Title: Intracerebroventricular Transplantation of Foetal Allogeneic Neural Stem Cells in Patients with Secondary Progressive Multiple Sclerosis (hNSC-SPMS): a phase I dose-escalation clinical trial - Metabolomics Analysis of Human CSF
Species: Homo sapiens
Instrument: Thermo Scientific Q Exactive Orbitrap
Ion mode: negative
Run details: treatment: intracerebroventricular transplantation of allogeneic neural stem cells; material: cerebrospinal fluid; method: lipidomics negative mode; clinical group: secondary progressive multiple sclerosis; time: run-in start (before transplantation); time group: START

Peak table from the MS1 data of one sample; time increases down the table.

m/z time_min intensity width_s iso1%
427.019 4.77 9.7e3 7 -
178.087 4.77 8.5e3 9 -
270.155 4.77 5.8e3 2 -
145.076 4.77 5.1e3 2 -
135.047 4.78 1.7e4 35 -
519.104 4.78 1.1e4 46 -
260.141 4.78 9.6e3 5 -
747.138 4.78 7.7e3 4 -
222.936 4.78 7.5e3 5 -
255.172 4.78 7.4e3 2 -
438.823 4.78 8.4e3 13 -
581.105 4.79 2.2e4 9 -
432.124 4.79 1.7e4 16 -
387.098 4.79 1.5e4 15 -
299.051 4.79 9.8e3 7 -
431.033 4.79 8.6e3 6 -
448.083 4.79 7.8e3 6 -
270.979 4.79 6.8e3 9 -
171.121 4.79 6.5e3 4 -
169.123 4.79 6.4e3 2 -
374.046 4.80 2.5e4 15 -
672.100 4.80 2.3e4 9 -
595.101 4.80 2.0e4 12 -
583.103 4.80 9.5e3 3 -
352.982 4.80 8.0e3 9 -
283.192 4.80 7.9e3 9 -
743.194 4.80 6.3e3 3 -
282.995 4.80 6.1e3 8 -
179.860 4.80 5.6e3 2 -
410.988 4.80 1.7e4 12 -
411.024 4.80 1.1e4 13 -
243.053 4.80 9.5e3 16 -
232.062 4.80 9.5e3 13 -
242.061 4.80 8.3e3 8 -
200.940 4.80 8.1e3 10 -
210.066 4.80 7.5e3 4 -
167.044 4.80 7.2e3 4 -
165.019 4.80 6.6e3 6 -
221.049 4.80 6.4e3 2 -
673.099 4.81 1.7e4 9 48
505.052 4.81 1.0e4 4 -
434.949 4.81 9.5e3 14 -
201.113 4.81 8.5e3 13 -
596.122 4.81 8.2e3 9 -
316.058 4.81 8.1e3 6 -
300.081 4.81 6.8e3 2 -
184.134 4.81 6.6e3 6 -
247.054 4.81 6.5e3 5 -
227.129 4.81 6.0e3 4 -
215.005 4.81 4.7e3 2 -
671.100 4.82 3.8e4 9 -
389.291 4.82 2.9e4 9 -
300.044 4.82 1.0e4 15 -
450.980 4.82 7.0e3 3 -
242.039 4.82 6.7e3 5 -
254.221 4.82 6.4e3 4 -
375.025 4.82 6.3e3 2 -
612.134 4.82 6.2e3 3 -
253.075 4.82 6.1e3 5 -
388.098 4.82 5.7e3 2 -
223.376 4.83 2.9e4 5 -
449.044 4.83 1.9e4 7 43
433.121 4.83 1.0e4 9 -
239.446 4.83 9.9e3 11 -
179.056 4.83 9.4e3 16 -
376.907 4.83 8.8e3 10 -
492.991 4.83 7.9e3 4 -
361.260 4.83 6.8e3 8 -
747.138 4.83 6.2e3 2 -
157.035 4.83 7.6e3 6 -
359.048 4.83 7.2e3 2 -
392.074 4.84 1.4e4 12 -
597.101 4.84 8.5e3 10 -
460.080 4.84 7.7e3 2 -
222.683 4.85 1.9e4 5 -
582.105 4.85 1.1e4 11 -
377.004 4.85 8.0e3 5 -
317.073 4.85 6.3e3 4 -
368.977 4.85 7.7e3 7 -
211.170 4.85 7.5e3 10 -
136.039 4.85 6.4e3 4 -
167.118 4.85 6.1e3 3 -
669.121 4.86 9.3e3 10 -
176.858 4.86 7.6e3 6 -
266.862 4.86 6.9e3 3 -
172.142 4.86 6.4e3 9 -
220.996 4.86 6.0e3 5 -
473.219 4.87 7.8e3 12 -
299.259 4.87 6.3e3 9 -
301.006 4.88 8.0e3 6 -
225.150 4.88 7.5e3 9 -
199.097 4.88 6.3e3 3 -
196.901 4.88 8.7e3 11 -
298.247 4.88 6.0e3 4 -
221.025 4.90 7.8e3 11 -
135.894 4.90 7.5e3 7 -
200.093 4.90 6.7e3 5 -
310.935 4.91 8.2e3 9 -
221.093 4.91 5.0e3 3 -
184.134 4.92 6.7e3 5 -
189.124 4.92 6.1e3 3 -
194.883 4.93 4.8e3 5 -
201.149 4.93 6.3e3 5 -
134.046 4.94 7.6e3 15 -
176.858 4.94 5.4e3 3 -
131.070 4.95 6.9e3 4 -
433.121 4.95 6.8e3 3 -
266.862 4.95 5.7e3 2 -
272.151 4.96 6.4e3 3 -
166.061 4.97 7.4e3 6 -
